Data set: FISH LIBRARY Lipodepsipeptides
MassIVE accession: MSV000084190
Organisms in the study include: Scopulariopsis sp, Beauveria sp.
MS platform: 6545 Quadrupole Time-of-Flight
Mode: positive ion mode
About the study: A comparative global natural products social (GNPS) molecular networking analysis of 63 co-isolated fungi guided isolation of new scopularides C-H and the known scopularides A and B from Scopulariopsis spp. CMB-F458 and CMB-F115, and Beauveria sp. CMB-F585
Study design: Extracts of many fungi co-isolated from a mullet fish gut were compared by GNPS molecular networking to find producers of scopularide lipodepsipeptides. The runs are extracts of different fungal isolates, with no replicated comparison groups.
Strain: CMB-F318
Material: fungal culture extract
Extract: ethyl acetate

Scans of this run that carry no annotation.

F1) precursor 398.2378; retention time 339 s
mz	I(rel) (%)
398.240	100
129.986	19
90.978	19
67.014	16
295.183	15
60.045	12
380.424	10
154.078	8
270.216	5
383.198	5
199.142	3

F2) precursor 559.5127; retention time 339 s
mz	I(rel) (%)
559.517	100
515.315	26
139.079	13
457.263	13
299.123	11
516.330	8
291.153	7
516.364	5
503.483	5
458.269	3
387.234	2

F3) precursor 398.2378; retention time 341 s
mz	I(rel) (%)
73.031	100
386.226	54
354.351	49
85.999	42
383.211	32
382.216	12

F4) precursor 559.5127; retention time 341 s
mz	I(rel) (%)
559.517	100
457.270	13
516.323	12
212.139	8
107.088	6
515.361	5
285.130	4
226.130	3
542.429	2
458.274	1
541.527	1

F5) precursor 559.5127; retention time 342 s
mz	I(rel) (%)
559.515	100
515.317	15
157.100	7
457.268	7
151.034	6
517.326	6
487.315	5
424.187	4
319.041	4
97.103	3
557.879	2
505.298	2
411.304	2
446.186	1
418.109	1

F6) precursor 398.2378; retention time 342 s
mz	I(rel) (%)
398.240	100
294.056	14
59.047	12
195.998	7
126.064	7
201.139	6
368.347	4
85.992	3
202.150	3
295.205	2
130.002	1
313.165	1

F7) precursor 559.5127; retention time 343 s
mz	I(rel) (%)
559.519	100
515.315	18
457.277	13
110.037	13
57.072	11
349.211	10
425.024	10
183.060	9
256.129	7
253.155	5
514.202	5
196.000	5
470.450	5
369.222	5
180.983	4
513.324	3
526.834	3
469.319	1
556.443	1

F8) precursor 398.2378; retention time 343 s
mz	I(rel) (%)
398.239	100
129.985	17
73.028	11
314.182	11
383.213	6
190.040	5
200.144	3
222.899	2
253.150	1
190.897	1

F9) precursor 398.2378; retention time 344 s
mz	I(rel) (%)
398.242	100
384.968	10
314.280	10
86.001	8
243.096	5
214.162	4
382.206	4
245.105	3
313.177	2

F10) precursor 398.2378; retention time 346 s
mz	I(rel) (%)
398.240	100
91.056	19
135.095	7
57.031	7
313.176	5
357.194	4
375.922	1

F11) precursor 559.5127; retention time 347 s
mz	I(rel) (%)
559.516	100
515.324	11
283.261	11
482.326	11
341.199	10
168.062	9
87.050	9
67.017	8
457.276	6
282.219	6
498.099	6
556.279	5
90.983	5
516.336	4
151.080	3
537.852	2
284.092	2
457.475	1

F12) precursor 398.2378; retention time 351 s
mz	I(rel) (%)
398.238	100
91.053	25
90.979	17
295.181	14
59.048	10

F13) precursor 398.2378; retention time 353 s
mz	I(rel) (%)
398.241	100
85.997	13
311.176	7
353.228	7
81.068	7
295.208	4
90.979	3

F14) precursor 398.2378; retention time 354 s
mz	I(rel) (%)
398.239	100
90.976	16
85.998	14
382.201	13
184.126	10
165.026	8
295.190	5
396.233	3
382.222	3

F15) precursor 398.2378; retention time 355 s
mz	I(rel) (%)
398.242	100
314.170	26
117.069	12
156.092	10
74.029	6

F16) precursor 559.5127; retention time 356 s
mz	I(rel) (%)
559.521	100
515.314	30
516.315	17
514.365	9
185.094	7
517.310	4
187.946	4

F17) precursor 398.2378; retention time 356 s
mz	I(rel) (%)
398.240	100
129.984	13
134.097	11
141.101	9
174.124	9
67.012	9
313.170	8
358.240	8
98.090	4
353.219	4

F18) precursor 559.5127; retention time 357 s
mz	I(rel) (%)
559.514	100
67.015	13
515.326	12
140.039	9
207.098	8
59.057	8
457.297	8
516.315	7
151.965	7
520.294	6
469.329	5
299.153	5
183.062	3
162.994	3
357.194	2
382.309	2
505.324	2
557.338	1

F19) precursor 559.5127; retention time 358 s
mz	I(rel) (%)
559.519	100
515.317	30
86.096	23
457.277	17
516.316	15
516.345	13
446.246	12
299.137	6
291.159	4
158.965	4
514.374	3
405.178	2
86.003	2

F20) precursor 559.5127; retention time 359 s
mz	I(rel) (%)
559.517	100
515.327	40
71.088	27
233.098	13
457.267	11
115.098	11
319.045	9
458.273	7
153.007	5
175.067	2

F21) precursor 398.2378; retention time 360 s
mz	I(rel) (%)
398.241	100
89.061	14
72.079	13
73.032	11
384.219	8
313.170	6
353.226	5
86.001	4
240.172	3
83.936	3
228.172	3
382.208	2
204.086	1
315.260	1

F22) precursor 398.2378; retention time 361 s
mz	I(rel) (%)
398.241	100
313.173	29
73.030	28
105.073	15
91.052	14
383.217	8
124.116	7
211.111	5
312.963	1

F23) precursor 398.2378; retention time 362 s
mz	I(rel) (%)
398.238	100
67.015	9
355.113	5
382.229	4
312.191	3
274.131	3
109.102	3
395.931	2
313.164	1

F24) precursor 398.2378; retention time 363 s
mz	I(rel) (%)
398.238	100
383.204	12
57.068	9
313.171	6
129.982	5
58.073	4
295.189	2
109.064	2

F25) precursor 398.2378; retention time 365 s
mz	I(rel) (%)
398.240	100
129.990	13
256.204	8
73.032	5
91.057	5
383.217	4
329.174	3
91.074	2

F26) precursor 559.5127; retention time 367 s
mz	I(rel) (%)
559.521	100
515.318	32
90.973	8
299.141	8
458.270	8
158.962	7
536.367	6
411.289	5
225.137	4
457.277	4
516.327	4
70.020	3
519.349	2
317.201	2
517.458	1

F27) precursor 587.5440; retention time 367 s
mz	I(rel) (%)
587.546	100
88.054	1

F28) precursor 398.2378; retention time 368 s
mz	I(rel) (%)
398.242	100
246.123	15
162.946	9
190.129	7
85.996	6
279.060	6
314.171	1

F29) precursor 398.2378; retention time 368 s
mz	I(rel) (%)
398.239	100
85.996	13
73.032	10
67.015	9
194.999	8
129.973	8
98.094	6
313.175	2
160.102	1

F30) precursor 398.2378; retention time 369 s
mz	I(rel) (%)
398.238	100
113.093	12
295.197	11
254.141	6
326.196	6
354.253	4
260.068	4
383.216	2

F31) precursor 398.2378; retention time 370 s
mz	I(rel) (%)
398.241	100
109.063	16
298.157	8
160.109	7
382.215	3
368.110	2

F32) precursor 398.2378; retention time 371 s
mz	I(rel) (%)
398.238	100
129.986	15
73.032	9
313.171	5
86.000	5
383.173	2

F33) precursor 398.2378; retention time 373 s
mz	I(rel) (%)
398.239	100
73.033	11
64.979	5
264.129	4
269.129	4
353.241	2
313.192	2
288.350	2

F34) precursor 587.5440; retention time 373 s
mz	I(rel) (%)
587.550	100
587.349	4
587.272	2

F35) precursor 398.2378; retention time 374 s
mz	I(rel) (%)
398.237	100
91.053	6
357.181	5
83.084	4
232.100	2
396.329	2
91.065	1

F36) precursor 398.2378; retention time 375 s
mz	I(rel) (%)
73.028	100
87.041	56
129.991	50
204.177	22
118.052	17
382.206	16
67.017	10
295.196	8

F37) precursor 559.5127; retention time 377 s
mz	I(rel) (%)
559.515	100
515.308	35
183.068	15
91.053	14
464.282	11
75.046	9
516.319	6
206.043	6
452.206	5
371.238	5
87.040	5
517.328	4
533.318	3

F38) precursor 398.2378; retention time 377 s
mz	I(rel) (%)
398.239	100
383.204	12
188.088	10
91.051	10
73.029	8
129.989	5
340.162	5
236.238	3

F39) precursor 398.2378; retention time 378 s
mz	I(rel) (%)
398.237	100
73.025	23
90.974	12
139.035	10
141.882	10
129.986	10
368.198	6
110.036	2

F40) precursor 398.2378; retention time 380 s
mz	I(rel) (%)
398.237	100
85.997	15
152.986	11
129.986	11
382.202	9
137.056	6
254.159	5
256.205	4
219.975	4
252.080	2

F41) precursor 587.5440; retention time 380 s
mz	I(rel) (%)
587.551	100
569.531	5
319.222	4
428.214	3
585.390	2
310.326	2
585.309	1
483.780	1

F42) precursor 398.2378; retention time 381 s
mz	I(rel) (%)
382.229	100
258.222	96
341.161	76
159.107	44
383.231	41
129.985	40
85.996	26

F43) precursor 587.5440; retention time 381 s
mz	I(rel) (%)
587.547	100
55.054	6
517.246	1
584.200	1

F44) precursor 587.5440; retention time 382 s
mz	I(rel) (%)
587.546	100
299.118	5
222.047	3
121.064	1
89.059	1
585.833	1
584.117	1
543.378	1

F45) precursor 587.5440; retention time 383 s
mz	I(rel) (%)
587.544	100
117.138	4
537.352	4
572.516	3
584.810	2
558.472	2
585.672	1

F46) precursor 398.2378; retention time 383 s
mz	I(rel) (%)
398.237	100
57.070	29
357.175	11
282.270	9
212.118	6
91.053	5
217.178	3
295.189	2
91.067	1

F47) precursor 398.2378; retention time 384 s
mz	I(rel) (%)
398.240	100
216.171	16
64.976	11
90.974	9
57.032	6
217.180	6
315.174	4
385.806	2
205.116	1

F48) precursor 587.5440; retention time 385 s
mz	I(rel) (%)
587.546	100
154.095	3
129.992	2
468.483	1
569.507	1

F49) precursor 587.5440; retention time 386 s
mz	I(rel) (%)
587.548	100
94.038	2
133.074	2

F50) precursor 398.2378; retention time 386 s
mz	I(rel) (%)
398.241	100
73.031	15
382.202	10
314.187	8
325.185	4
67.013	4
85.999	3
85.062	2

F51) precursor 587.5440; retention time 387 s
mz	I(rel) (%)
587.547	100
59.048	11
90.975	7
543.339	4
416.271	3
303.138	3
327.146	2
277.262	1
503.324	1

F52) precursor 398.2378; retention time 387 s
mz	I(rel) (%)
398.242	100
129.985	22
256.202	10
217.189	7
265.111	6
382.209	4
180.094	4
314.176	3
91.054	3

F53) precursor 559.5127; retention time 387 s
mz	I(rel) (%)
559.515	100
515.314	17
57.031	16
110.036	9
171.064	6
299.148	6
457.275	5
473.280	5
469.310	5
394.135	5
345.162	3
516.312	3
513.374	3
542.469	3
548.590	1
309.785	1

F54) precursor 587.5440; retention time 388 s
mz	I(rel) (%)
587.550	100
71.086	5
149.095	5
282.278	4
262.209	3
585.089	2
147.855	2
583.765	2
584.947	1
584.757	1

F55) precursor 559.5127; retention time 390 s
mz	I(rel) (%)
559.521	100
457.283	8
90.976	8
310.308	7
513.372	7
458.273	6
121.102	5
543.484	5
516.341	5
353.176	4
515.318	4
169.085	3
513.330	3
517.314	3
168.071	2

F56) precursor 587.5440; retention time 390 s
mz	I(rel) (%)
587.552	100
565.903	1
88.430	1
149.132	1

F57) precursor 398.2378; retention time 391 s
mz	I(rel) (%)
398.241	100
129.992	11
187.127	7
353.246	2

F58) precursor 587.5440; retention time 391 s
mz	I(rel) (%)
587.545	100
87.041	10
289.102	5
184.112	4
242.281	4
58.073	3
264.126	3
377.275	2
212.096	2
528.600	1

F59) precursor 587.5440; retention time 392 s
mz	I(rel) (%)
587.546	100
81.068	6
541.181	6
59.050	4
284.091	2
572.510	2
489.185	1

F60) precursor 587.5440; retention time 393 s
mz	I(rel) (%)
587.547	100
242.182	9
485.310	5
442.320	4
405.372	4
444.115	3
461.352	2
271.164	1

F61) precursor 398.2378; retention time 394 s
mz	I(rel) (%)
398.241	100
129.986	14
340.202	8
217.178	6
185.889	5
129.997	4
151.046	3
311.186	3
396.687	3
383.218	3
383.292	2
167.899	2
91.062	1

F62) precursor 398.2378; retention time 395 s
mz	I(rel) (%)
398.238	100
353.252	5
313.179	4

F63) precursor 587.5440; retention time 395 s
mz	I(rel) (%)
587.550	100
57.069	11
148.934	4
151.154	4
87.041	3
531.389	2
389.084	2
544.881	2
368.273	1
584.004	1
